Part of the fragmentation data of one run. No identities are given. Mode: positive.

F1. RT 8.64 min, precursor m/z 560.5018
560.506 100.0
237.112 16.9
557.439 16.2
267.116 10.0

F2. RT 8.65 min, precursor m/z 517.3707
517.371 100.0
515.360 10.1
329.166 3.1

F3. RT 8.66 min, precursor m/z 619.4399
619.438 100.0
540.003 7.9
253.144 4.0
558.025 3.9
195.104 3.7
249.108 3.6
179.066 3.3
617.429 3.0
253.110 2.7
329.159 2.7

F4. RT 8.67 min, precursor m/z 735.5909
735.590 100.0
395.256 34.9
396.259 8.3
397.263 1.0
733.589 0.8
237.107 0.8

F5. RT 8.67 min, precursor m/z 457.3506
457.348 100.0
193.083 4.2
181.082 3.2

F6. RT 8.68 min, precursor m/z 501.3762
501.376 100.0
181.086 6.3
237.110 5.7
179.070 5.7
193.081 5.3
235.132 4.5
197.076 4.4
221.119 3.8
499.248 3.8

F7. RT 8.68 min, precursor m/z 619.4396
619.440 100.0
617.465 5.5
617.426 5.3
209.079 4.0
540.005 3.5
323.147 3.1
305.138 3.0
253.145 2.9

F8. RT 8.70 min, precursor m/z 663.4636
663.462 100.0
661.536 12.2
660.579 5.2
311.183 4.3
265.147 3.7
181.084 3.2
353.156 3.2
223.130 3.2

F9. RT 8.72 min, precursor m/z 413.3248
413.323 100.0
411.206 6.5
411.304 6.2
411.164 4.9
325.160 4.9

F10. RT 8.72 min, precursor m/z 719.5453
719.545 100.0
265.139 21.4
379.212 19.5
592.458 8.4
591.464 8.0
477.394 5.6
181.086 4.0
251.126 3.6

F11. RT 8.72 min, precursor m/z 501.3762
501.378 100.0
181.083 5.0
255.122 5.0
499.258 3.9
253.142 3.9
309.171 3.3
195.102 3.0
291.160 3.0

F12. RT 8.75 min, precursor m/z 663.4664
663.468 100.0
661.541 9.2
336.327 8.5
475.376 5.5
661.475 5.4
495.264 5.1
209.075 4.4
393.189 4.4
551.340 4.0

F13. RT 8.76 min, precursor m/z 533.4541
531.386 100.0
533.454 26.7
237.112 4.2

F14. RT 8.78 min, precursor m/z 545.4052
545.403 100.0
543.430 4.7
193.079 3.1
543.330 2.8

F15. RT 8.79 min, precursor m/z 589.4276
589.430 100.0
163.073 3.9
587.484 3.6
181.084 3.6
209.073 3.4
586.503 3.4
269.136 3.3
473.367 3.3
586.434 3.1

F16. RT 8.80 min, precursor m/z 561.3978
561.399 100.0
559.474 12.3
559.387 5.7
559.325 4.1
235.123 3.3
403.238 2.8
445.220 2.7
197.077 2.6

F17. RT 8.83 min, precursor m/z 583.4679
385.305 100.0
386.309 25.6
583.471 16.7
243.133 9.8
387.311 2.7
221.114 2.6
237.113 2.6
581.510 2.3
371.293 2.2
581.284 2.1

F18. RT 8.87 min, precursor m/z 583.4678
385.306 100.0
386.310 16.9
583.465 15.8
243.132 12.4
581.510 3.9
223.094 2.2
371.292 2.2
307.152 2.1

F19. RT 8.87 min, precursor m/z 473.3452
473.346 100.0
471.328 10.1
197.075 3.9

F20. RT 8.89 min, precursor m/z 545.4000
545.403 100.0
543.392 7.3
197.078 4.6

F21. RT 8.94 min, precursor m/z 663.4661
663.466 100.0
661.537 82.3
477.389 8.2
321.200 7.4
660.555 6.5
197.078 5.7
321.171 5.6
311.148 5.5
293.143 5.0
519.440 4.8

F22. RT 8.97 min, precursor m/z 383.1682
237.108 100.0
253.103 77.9
381.227 73.5
177.087 70.8
169.044 69.0

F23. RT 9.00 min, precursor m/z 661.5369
661.543 100.0
659.567 36.7
659.458 27.9
211.098 26.3
237.108 21.9
329.155 19.7
477.387 18.1
659.341 16.5
181.083 15.7

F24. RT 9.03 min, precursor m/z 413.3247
413.324 100.0
367.354 6.1
267.128 5.3
279.156 5.0

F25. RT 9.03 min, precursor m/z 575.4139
575.414 100.0
573.412 5.5
573.367 4.0
234.184 3.4
573.298 2.3
311.149 2.0
281.131 1.9
383.201 1.8

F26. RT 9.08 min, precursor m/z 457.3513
457.351 100.0
181.083 6.7
197.080 4.8
455.349 3.5
454.444 3.3

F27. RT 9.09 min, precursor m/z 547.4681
547.471 100.0
545.402 93.8
505.425 5.2
237.114 3.8
211.088 3.3
163.071 3.2

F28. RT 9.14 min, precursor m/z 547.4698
545.402 100.0
547.470 42.3
183.063 6.6
209.078 4.6

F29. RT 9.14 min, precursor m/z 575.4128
575.412 100.0
255.122 3.1
573.412 3.0
515.444 2.2
237.112 1.8
329.155 1.8
253.097 1.6
573.302 1.6

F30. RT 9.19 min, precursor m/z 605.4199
605.424 100.0
603.417 10.7
193.095 5.2
209.079 4.8
179.069 4.7
197.080 4.4
181.083 3.9

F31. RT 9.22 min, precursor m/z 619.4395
619.441 100.0
617.331 2.9
540.002 2.7
617.419 2.7
195.100 2.6
181.092 2.6

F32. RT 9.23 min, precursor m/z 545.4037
545.402 100.0
543.389 3.9
410.843 3.7
223.095 3.2

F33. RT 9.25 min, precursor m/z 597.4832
385.305 100.0
386.306 20.9
597.484 16.3
257.147 9.5
195.100 3.4
209.079 2.9
387.310 2.8
295.151 2.6
258.154 2.6
177.087 2.5

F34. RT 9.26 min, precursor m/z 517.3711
517.370 100.0
515.363 8.0
515.276 6.2
295.150 4.7
255.118 4.2
515.456 4.2

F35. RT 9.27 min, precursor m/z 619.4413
619.438 100.0
540.012 5.9
617.423 5.5
617.318 3.5
313.159 3.3

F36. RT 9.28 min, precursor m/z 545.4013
545.401 100.0

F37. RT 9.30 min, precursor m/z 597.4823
385.305 100.0
386.309 22.0
597.482 18.0
257.148 10.6
387.313 4.0
251.124 2.6
399.319 2.1
595.306 2.0

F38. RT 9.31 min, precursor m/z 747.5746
747.571 100.0
293.172 23.6
407.238 19.2
591.450 7.1
705.535 6.6
408.242 5.6
197.078 4.6
365.188 4.5
193.083 4.1
251.126 4.0

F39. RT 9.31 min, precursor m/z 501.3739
501.377 100.0
181.085 7.2
253.105 4.8
327.176 3.8
293.174 3.8

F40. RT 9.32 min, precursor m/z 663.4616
663.462 100.0
385.303 26.3
597.480 9.8
661.432 8.2
598.481 7.6
661.543 7.0
277.137 5.8
181.083 5.2
319.146 4.9
419.194 4.1

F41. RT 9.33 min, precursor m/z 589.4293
589.429 100.0
587.309 5.5
237.109 4.6
587.505 4.5

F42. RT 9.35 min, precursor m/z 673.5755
673.574 100.0
631.526 5.5
335.216 2.3
181.081 1.7
632.535 1.7
209.082 1.5
329.162 1.4
671.583 1.3
223.091 1.2
211.094 1.1

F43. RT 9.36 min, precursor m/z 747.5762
747.578 100.0
293.176 30.6
591.450 8.8
407.251 8.4
337.163 5.9
477.389 5.3

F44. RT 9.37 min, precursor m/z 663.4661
663.468 100.0
661.485 7.2
193.083 6.0
295.154 5.9
237.108 5.5

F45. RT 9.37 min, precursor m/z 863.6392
795.649 100.0
796.651 45.8
455.314 40.4
797.656 15.3
456.316 11.4
197.082 3.0

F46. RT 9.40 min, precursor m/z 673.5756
673.577 100.0
631.525 5.2
295.159 4.3
632.527 3.2
195.097 2.8
671.516 2.4
296.154 2.3

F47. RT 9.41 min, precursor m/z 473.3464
473.348 100.0
471.332 9.6

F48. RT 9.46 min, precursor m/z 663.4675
663.467 100.0
662.428 5.0

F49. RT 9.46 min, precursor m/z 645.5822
645.580 100.0
329.157 6.2

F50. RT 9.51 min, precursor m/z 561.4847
561.488 100.0
559.372 29.4
310.311 15.3
237.109 14.5
179.069 10.3
559.328 9.1

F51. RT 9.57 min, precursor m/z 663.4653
663.463 100.0
661.535 34.3
505.419 7.0
321.213 6.8
661.353 5.1
237.108 4.9
363.178 4.6
195.098 4.5

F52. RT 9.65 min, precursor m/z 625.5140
625.515 100.0
622.031 15.3
623.028 7.3
345.273 3.2
251.126 2.9
367.162 2.5
539.999 2.5

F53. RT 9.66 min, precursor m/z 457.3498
457.348 100.0
454.437 5.7
181.087 4.6

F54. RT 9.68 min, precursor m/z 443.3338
443.335 100.0
237.108 4.0
195.093 3.4
253.110 3.2
253.140 2.5

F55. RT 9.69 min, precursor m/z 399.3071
399.306 100.0
217.104 4.6
397.220 4.2

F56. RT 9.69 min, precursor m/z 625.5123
625.513 100.0
622.027 10.7
623.031 4.8
285.181 2.9
181.080 2.8
623.333 2.4
237.101 2.1
337.211 2.1
165.049 2.0
183.064 1.6

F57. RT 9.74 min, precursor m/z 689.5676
689.568 100.0
687.591 15.0
349.231 11.2
687.442 8.9
686.436 7.9
329.153 7.5
519.436 6.5
686.586 4.8
343.171 4.6
179.107 4.6

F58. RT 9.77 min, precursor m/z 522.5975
522.600 100.0
193.084 5.2
163.073 4.4
519.391 4.2
251.125 4.1
309.132 4.0
249.109 3.5
237.109 3.4
335.181 3.3

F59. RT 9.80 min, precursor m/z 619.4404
619.441 100.0
617.428 5.4
195.100 4.1
193.082 3.6
540.002 3.6
211.097 3.0

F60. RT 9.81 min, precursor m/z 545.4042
545.402 100.0
543.440 3.2

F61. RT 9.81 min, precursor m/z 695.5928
695.593 100.0
357.275 64.8
693.479 30.9
358.277 9.7
692.613 7.0
692.659 6.5
383.296 6.3
181.083 5.3
353.158 4.8
693.395 4.7

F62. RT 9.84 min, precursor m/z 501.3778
501.377 100.0
295.157 5.5
183.062 3.1

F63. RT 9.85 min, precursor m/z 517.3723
517.374 100.0
515.364 6.6
515.445 3.8
181.084 3.2

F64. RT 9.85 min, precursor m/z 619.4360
619.442 100.0
540.005 5.3
279.155 4.6
617.396 3.6
293.142 3.1
237.117 2.9
616.575 2.6

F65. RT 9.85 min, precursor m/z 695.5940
695.594 100.0
357.275 52.9
693.473 27.8
358.278 15.0
295.155 10.4
692.630 10.4
383.294 7.8
181.085 7.3
281.140 4.5
351.178 4.5

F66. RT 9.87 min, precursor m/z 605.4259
605.425 100.0
603.408 10.3
602.559 5.1
223.096 4.4
195.096 4.3

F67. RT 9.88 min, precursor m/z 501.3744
501.376 100.0
237.108 4.7
499.253 3.8

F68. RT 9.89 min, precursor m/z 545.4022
545.402 100.0
543.439 4.5
195.101 4.1

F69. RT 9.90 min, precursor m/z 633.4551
633.454 100.0
310.307 6.1
631.350 6.0
237.108 5.0

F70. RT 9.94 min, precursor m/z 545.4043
545.399 100.0
543.441 4.1

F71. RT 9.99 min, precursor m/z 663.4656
663.466 100.0
338.347 9.1
661.370 7.1
661.471 5.5
495.261 5.4

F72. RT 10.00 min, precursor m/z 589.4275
589.429 100.0
587.393 5.0
195.098 4.8

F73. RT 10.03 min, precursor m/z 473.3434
473.346 100.0
471.341 6.6

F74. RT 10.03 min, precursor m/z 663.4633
663.464 100.0
329.154 6.7
552.327 6.5
321.162 6.4
255.124 5.2
335.207 4.5
661.561 4.5
661.443 4.4

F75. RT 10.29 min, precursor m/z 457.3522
457.352 100.0
325.164 7.3
209.079 7.2
179.072 6.1
261.126 5.1

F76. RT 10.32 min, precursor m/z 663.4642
663.465 100.0
325.211 28.4
385.306 21.1
386.311 7.3
326.216 6.8
661.398 4.7
661.491 4.6
551.337 4.5
660.403 4.4

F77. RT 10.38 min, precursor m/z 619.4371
619.437 100.0
245.223 13.0
540.005 13.0
147.117 9.1
263.242 7.3
179.142 6.2
161.130 5.8
149.129 5.4
175.148 5.2
307.150 4.5

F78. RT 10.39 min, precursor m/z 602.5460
602.549 100.0
183.063 12.9
255.121 10.6

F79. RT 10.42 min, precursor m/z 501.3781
501.378 100.0
195.101 7.2
499.362 5.2

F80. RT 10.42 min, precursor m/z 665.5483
663.467 100.0
325.213 50.5
385.306 33.8
665.553 31.3
326.215 15.1
386.309 12.2
339.146 5.3
209.078 5.0
352.363 4.6
387.313 4.4

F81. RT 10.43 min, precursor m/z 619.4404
619.439 100.0
540.003 4.3
617.312 3.6
617.348 3.5
617.463 3.5
263.236 3.2
181.084 3.2
323.147 2.9
151.146 2.9

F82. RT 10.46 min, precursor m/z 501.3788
501.378 100.0
181.084 5.4
179.068 3.7
237.073 3.5

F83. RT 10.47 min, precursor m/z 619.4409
619.439 100.0
616.567 6.2
539.999 5.1
617.360 4.9
179.067 4.1
309.166 3.7
617.424 3.7
235.129 2.9
289.134 2.8

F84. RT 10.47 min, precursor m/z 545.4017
545.401 100.0
181.082 6.6
543.395 4.4
195.097 3.6

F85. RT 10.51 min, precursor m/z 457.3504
457.352 100.0
181.083 5.3
183.063 4.3
237.109 4.3

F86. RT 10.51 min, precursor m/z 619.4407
619.437 100.0
237.106 5.8
617.428 4.0
191.070 3.1
540.013 3.1
617.398 2.7
295.147 2.5

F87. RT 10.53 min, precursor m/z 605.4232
605.424 100.0
603.407 8.0
603.370 6.6
181.080 4.7
329.157 4.6
193.085 4.3
223.094 4.3
353.194 4.2

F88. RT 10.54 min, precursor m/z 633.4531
633.456 100.0
183.065 5.6

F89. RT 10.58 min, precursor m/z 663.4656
663.467 100.0
325.212 8.9
329.165 6.7
233.113 6.6
385.181 5.4
479.231 5.4
661.357 5.2
281.093 4.9

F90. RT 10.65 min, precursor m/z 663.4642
663.466 100.0
661.446 9.1
237.109 6.2
181.080 5.5
163.074 5.1
221.116 5.0

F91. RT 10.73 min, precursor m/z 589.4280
589.431 100.0
587.505 5.9
587.301 5.8
321.133 5.2
587.432 4.5

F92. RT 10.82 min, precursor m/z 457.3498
457.350 100.0
237.112 4.5
197.079 4.1
209.076 4.0

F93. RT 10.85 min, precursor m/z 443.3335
443.334 100.0
181.081 2.8
179.066 2.8
293.143 2.6
255.123 2.4
195.102 2.1

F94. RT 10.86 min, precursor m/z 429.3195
429.319 100.0
181.083 10.0
427.306 5.6
179.066 5.0

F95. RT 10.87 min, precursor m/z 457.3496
457.353 100.0
209.082 7.2
325.169 7.1
197.075 5.5
455.229 4.4
211.088 4.3

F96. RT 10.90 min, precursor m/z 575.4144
575.413 100.0
573.401 4.6
251.125 2.6
181.078 2.5
195.094 2.1

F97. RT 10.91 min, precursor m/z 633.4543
633.455 100.0
329.158 12.6
631.449 7.3
261.128 5.2
311.152 4.6

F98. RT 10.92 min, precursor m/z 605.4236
605.423 100.0
603.407 13.1

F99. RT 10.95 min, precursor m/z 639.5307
385.305 100.0
639.530 30.9
386.309 24.2
299.195 8.0
302.246 5.5
237.110 4.0
387.311 3.9
181.082 3.9
379.170 3.3
636.439 2.9

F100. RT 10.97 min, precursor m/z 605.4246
605.421 100.0
603.392 7.5
281.133 5.8
603.319 5.2
223.103 5.2
479.224 4.9
602.494 4.5
205.086 4.2
193.086 4.1
441.245 4.1

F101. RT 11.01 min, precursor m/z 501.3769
501.379 100.0
181.083 13.6
197.076 8.8
221.114 6.1
163.071 5.4
295.155 5.4
179.065 4.8
255.123 4.3

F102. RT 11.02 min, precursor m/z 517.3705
517.372 100.0
515.355 8.1
515.289 5.5
177.089 4.3
195.098 4.2
239.088 3.8
237.107 3.5

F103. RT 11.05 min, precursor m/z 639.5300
385.306 100.0
639.530 22.8
386.308 22.5
299.197 12.1
387.311 3.8
302.245 2.6

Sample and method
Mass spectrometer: maXis
Sample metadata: run type: standard; material: synthetic acyl ester mixture with fatty acid C22:0; method: LC-MS/MS, maXis Q-ToF, positive mode
Data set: Synthetic mixtures of acyl esters
